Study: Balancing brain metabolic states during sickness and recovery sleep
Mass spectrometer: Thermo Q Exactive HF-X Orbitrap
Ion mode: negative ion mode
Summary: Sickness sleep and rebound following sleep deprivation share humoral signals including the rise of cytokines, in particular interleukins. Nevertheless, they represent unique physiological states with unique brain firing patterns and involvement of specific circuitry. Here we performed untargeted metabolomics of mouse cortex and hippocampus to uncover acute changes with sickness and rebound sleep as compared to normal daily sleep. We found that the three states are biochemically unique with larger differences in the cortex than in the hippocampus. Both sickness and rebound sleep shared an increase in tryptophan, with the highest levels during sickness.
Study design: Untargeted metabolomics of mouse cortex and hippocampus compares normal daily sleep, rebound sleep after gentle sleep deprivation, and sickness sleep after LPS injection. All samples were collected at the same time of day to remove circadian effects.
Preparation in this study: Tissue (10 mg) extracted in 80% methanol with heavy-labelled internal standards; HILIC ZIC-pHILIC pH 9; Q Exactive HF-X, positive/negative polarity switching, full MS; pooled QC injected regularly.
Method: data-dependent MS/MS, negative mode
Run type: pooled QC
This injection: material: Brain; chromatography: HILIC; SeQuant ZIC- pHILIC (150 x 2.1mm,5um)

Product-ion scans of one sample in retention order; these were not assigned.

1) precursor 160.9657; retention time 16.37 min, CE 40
over 20% at m/z 60.9929, 72.9696.
5 to 20% at m/z 116.9594.

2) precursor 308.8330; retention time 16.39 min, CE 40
over 20% at m/z 76.9797, 308.8319.
5 to 20% at m/z 78.9589.
up to 5% at m/z 62.9638, 64.9208, 85.1208, 121.8466, 233.2495, 304.2869.

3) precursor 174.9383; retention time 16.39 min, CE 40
over 20% at m/z 78.9590, 156.9460.

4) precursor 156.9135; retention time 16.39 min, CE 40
over 20% at m/z 78.9590.
up to 5% at m/z 138.9354.

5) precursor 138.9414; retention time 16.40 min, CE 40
over 20% at m/z 56.9956, 59.9850, 109.0250.
5 to 20% at m/z 78.9587, 84.0090, 121.1169, 123.1624.

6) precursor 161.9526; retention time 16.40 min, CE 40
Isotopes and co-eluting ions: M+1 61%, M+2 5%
over 20% at m/z 60.9929, 61.9882, 61.9963, 72.9697, 74.9679.
5 to 20% at m/z 116.9592, 117.9628, 118.9573.
up to 5% at m/z 62.9971, 117.9543.

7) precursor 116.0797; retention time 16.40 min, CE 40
over 20% at m/z 60.9929, 72.9697.
5 to 20% at m/z 99.9257, 116.0797.
up to 5% at m/z 73.0296.

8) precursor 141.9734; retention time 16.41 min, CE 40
over 20% at m/z 64.2875, 69.3779, 81.8727, 83.3348, 83.3407, 97.3460.

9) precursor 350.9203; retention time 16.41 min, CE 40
over 20% at m/z 76.9797, 78.9590, 156.9461, 174.9567, 306.8349.
5 to 20% at m/z 304.2617.
up to 5% at m/z 60.9930, 62.9639, 288.8237, 342.3056.

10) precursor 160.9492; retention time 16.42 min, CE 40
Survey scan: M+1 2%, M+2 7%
over 20% at m/z 60.9929, 72.9697.
5 to 20% at m/z 116.9595.
up to 5% at m/z 85.9572, 125.0970.

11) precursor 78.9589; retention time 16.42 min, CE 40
over 20% at m/z 78.9590.
up to 5% at m/z 78.9188.

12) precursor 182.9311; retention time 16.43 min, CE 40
over 20% at m/z 56.9956, 60.9929, 90.9235, 123.0089, 138.9418, 153.0067, 156.9525, 182.9304.
5 to 20% at m/z 109.0171.

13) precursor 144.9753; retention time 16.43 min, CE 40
over 20% at m/z 56.9957, 83.0503, 99.0814, 101.0608.

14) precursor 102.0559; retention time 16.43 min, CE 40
over 20% at m/z 73.0295, 102.0560.
5 to 20% at m/z 52.0316.

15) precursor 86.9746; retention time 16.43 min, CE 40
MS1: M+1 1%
over 20% at m/z 78.9590.
up to 5% at m/z 76.9796.

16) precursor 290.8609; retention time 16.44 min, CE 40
over 20% at m/z 76.9797, 290.8612.
5 to 20% at m/z 78.9590.
up to 5% at m/z 62.9639, 247.1829, 272.8804.

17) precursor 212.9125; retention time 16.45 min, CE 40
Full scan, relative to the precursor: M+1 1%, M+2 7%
over 20% at m/z 78.9590, 212.9126.
up to 5% at m/z 94.9902, 194.9014.

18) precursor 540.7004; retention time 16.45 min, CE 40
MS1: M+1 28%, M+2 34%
over 20% at m/z 78.9590.
5 to 20% at m/z 76.9798, 94.9904, 228.1071.
up to 5% at m/z 212.9144, 217.9869, 250.8672, 304.2793, 422.8964, 540.6991.

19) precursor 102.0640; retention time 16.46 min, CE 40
over 20% at m/z 73.0295, 102.0641.

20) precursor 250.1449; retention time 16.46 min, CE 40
over 20% at m/z 78.9590, 250.1450.
5 to 20% at m/z 76.9797, 178.0507, 231.8743.
up to 5% at m/z 179.0589, 216.8508, 218.1184.

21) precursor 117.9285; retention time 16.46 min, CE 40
over 20% at m/z 100.9258, 117.9285.
5 to 20% at m/z 61.9882, 61.9962.
up to 5% at m/z 60.9930, 67.0629, 72.9697, 101.0311.

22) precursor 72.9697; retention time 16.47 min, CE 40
over 20% at m/z 53.6856, 56.3373, 57.9170, 59.1709, 60.4422, 65.8444, 72.9695.

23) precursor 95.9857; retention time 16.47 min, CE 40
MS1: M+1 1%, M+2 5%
over 20% at m/z 77.9696, 78.9591.

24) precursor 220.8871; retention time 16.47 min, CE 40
over 20% at m/z 56.9956, 59.9851, 72.9697, 220.8872.
5 to 20% at m/z 93.0345, 137.0246.
up to 5% at m/z 60.9930, 82.9749, 114.9648, 206.1261.

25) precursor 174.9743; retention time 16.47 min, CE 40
over 20% at m/z 78.9590, 156.9460.

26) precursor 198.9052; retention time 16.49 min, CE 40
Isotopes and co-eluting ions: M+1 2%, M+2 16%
over 20% at m/z 60.9929, 154.9152.
5 to 20% at m/z 72.9695, 78.9591, 172.9260, 198.9045.
up to 5% at m/z 80.9630, 128.9966, 156.9279, 160.0181.

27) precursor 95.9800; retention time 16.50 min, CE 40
over 20% at m/z 77.9695, 78.9590, 95.9801.

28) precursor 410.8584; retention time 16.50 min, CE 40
over 20% at m/z 76.9797, 78.9590, 156.9461, 174.9566.
5 to 20% at m/z 304.2681.
up to 5% at m/z 52.0801, 56.0272, 185.9843, 274.9140, 360.7568.

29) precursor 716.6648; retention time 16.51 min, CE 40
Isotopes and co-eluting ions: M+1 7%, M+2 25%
over 20% at m/z 78.9590, 212.9127, 464.7876.
5 to 20% at m/z 76.9795, 156.9459, 167.0808, 174.9557, 194.9021, 431.3794, 688.6567.

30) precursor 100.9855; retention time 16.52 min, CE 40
over 20% at m/z 56.9955, 57.0344, 60.9929, 94.8753.

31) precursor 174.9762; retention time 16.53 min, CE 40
over 20% at m/z 78.9590, 156.9460.

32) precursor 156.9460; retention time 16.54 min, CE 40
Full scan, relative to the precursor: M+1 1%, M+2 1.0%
over 20% at m/z 78.9590, 156.9460.
up to 5% at m/z 138.9353.

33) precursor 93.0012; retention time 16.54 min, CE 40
over 20% at m/z 65.0395, 73.0115, 74.9907, 76.9875, 93.0015.

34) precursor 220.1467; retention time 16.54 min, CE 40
over 20% at m/z 56.9956, 205.1233, 220.1466.
5 to 20% at m/z 59.9849, 72.9697, 148.0528.
up to 5% at m/z 149.1347, 197.9515, 205.1015.

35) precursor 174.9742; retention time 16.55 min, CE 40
over 20% at m/z 78.9590, 156.9460.

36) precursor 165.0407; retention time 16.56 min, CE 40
over 20% at m/z 121.0294, 149.0094, 165.0413.
5 to 20% at m/z 74.9905, 79.9572.
up to 5% at m/z 78.9588, 91.0219, 93.0014, 93.0344, 150.0317.

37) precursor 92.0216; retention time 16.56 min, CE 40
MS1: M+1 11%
over 20% at m/z 74.9907, 75.9901.
5 to 20% at m/z 60.9667, 75.9943, 92.0213.
up to 5% at m/z 59.9671.

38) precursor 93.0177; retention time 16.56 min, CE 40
over 20% at m/z 65.0394, 73.0114, 74.9907, 76.9875.

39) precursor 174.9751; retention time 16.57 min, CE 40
over 20% at m/z 78.9589, 156.9460.

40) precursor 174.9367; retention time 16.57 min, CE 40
over 20% at m/z 78.9589, 156.9459.

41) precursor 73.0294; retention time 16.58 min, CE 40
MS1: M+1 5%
over 20% at m/z 73.0294.
up to 5% at m/z 72.9866, 72.9926.

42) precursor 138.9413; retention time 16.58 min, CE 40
over 20% at m/z 56.9955, 62.9639, 78.9589, 109.0248.
5 to 20% at m/z 59.9850, 87.9149, 102.9632, 115.9204.

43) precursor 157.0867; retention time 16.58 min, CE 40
over 20% at m/z 78.9590.
up to 5% at m/z 138.9353.

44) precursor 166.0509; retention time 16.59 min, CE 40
over 20% at m/z 79.9573, 166.0539.
5 to 20% at m/z 68.9957, 136.0530.
up to 5% at m/z 78.9591, 80.9650, 122.0328, 138.0199, 150.0094, 156.9461.

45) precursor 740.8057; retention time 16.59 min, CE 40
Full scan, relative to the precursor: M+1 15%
over 20% at m/z 156.9459, 174.9565, 350.9203.
5 to 20% at m/z 78.9590.
up to 5% at m/z 72.9879, 544.0087, 664.7718.

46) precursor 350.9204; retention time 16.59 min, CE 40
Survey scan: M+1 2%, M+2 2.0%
over 20% at m/z 78.9589, 156.9460, 174.9565.

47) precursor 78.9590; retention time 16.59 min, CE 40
over 20% at m/z 78.9590.
up to 5% at m/z 78.9189.

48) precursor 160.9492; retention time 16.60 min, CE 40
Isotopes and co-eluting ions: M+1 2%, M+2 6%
over 20% at m/z 60.9929, 72.9696.
5 to 20% at m/z 116.9594.
up to 5% at m/z 100.9548, 122.8886.

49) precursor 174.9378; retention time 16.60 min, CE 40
over 20% at m/z 78.9589, 156.9459.

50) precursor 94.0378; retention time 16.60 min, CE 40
over 20% at m/z 76.9699, 94.0378.
5 to 20% at m/z 66.0348, 78.9590.
up to 5% at m/z 66.0429, 75.9903.

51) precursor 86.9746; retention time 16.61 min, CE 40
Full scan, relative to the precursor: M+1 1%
over 20% at m/z 78.9590.

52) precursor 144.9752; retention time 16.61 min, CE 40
over 20% at m/z 56.9954, 83.0500, 99.0812, 101.0607.

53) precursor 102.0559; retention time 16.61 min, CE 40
over 20% at m/z 73.0292, 102.0557.
5 to 20% at m/z 100.0399.

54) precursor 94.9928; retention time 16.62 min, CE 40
over 20% at m/z 76.9699, 78.9590, 94.9904.

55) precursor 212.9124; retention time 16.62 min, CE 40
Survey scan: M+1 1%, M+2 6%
over 20% at m/z 78.9590, 212.9126.
up to 5% at m/z 94.9903, 194.9019.

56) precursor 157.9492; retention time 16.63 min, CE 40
over 20% at m/z 78.9590, 157.9496.
5 to 20% at m/z 79.9630, 80.9630.
up to 5% at m/z 121.8358.

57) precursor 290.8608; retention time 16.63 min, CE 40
over 20% at m/z 76.9797, 290.8608.
5 to 20% at m/z 78.9587, 234.0997, 272.8792.
up to 5% at m/z 61.0382, 75.0415, 85.1108, 223.1871.

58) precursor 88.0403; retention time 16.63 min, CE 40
over 20% at m/z 78.9589, 80.9632, 88.0402.

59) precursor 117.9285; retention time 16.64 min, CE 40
over 20% at m/z 100.9258, 117.9285.
up to 5% at m/z 54.8205, 78.6170, 110.5389.

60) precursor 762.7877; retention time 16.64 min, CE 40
over 20% at m/z 156.9459, 174.9565.
5 to 20% at m/z 78.9588, 228.9157, 372.9018, 410.8559.
up to 5% at m/z 228.9424, 304.2848, 403.8796, 423.2483.
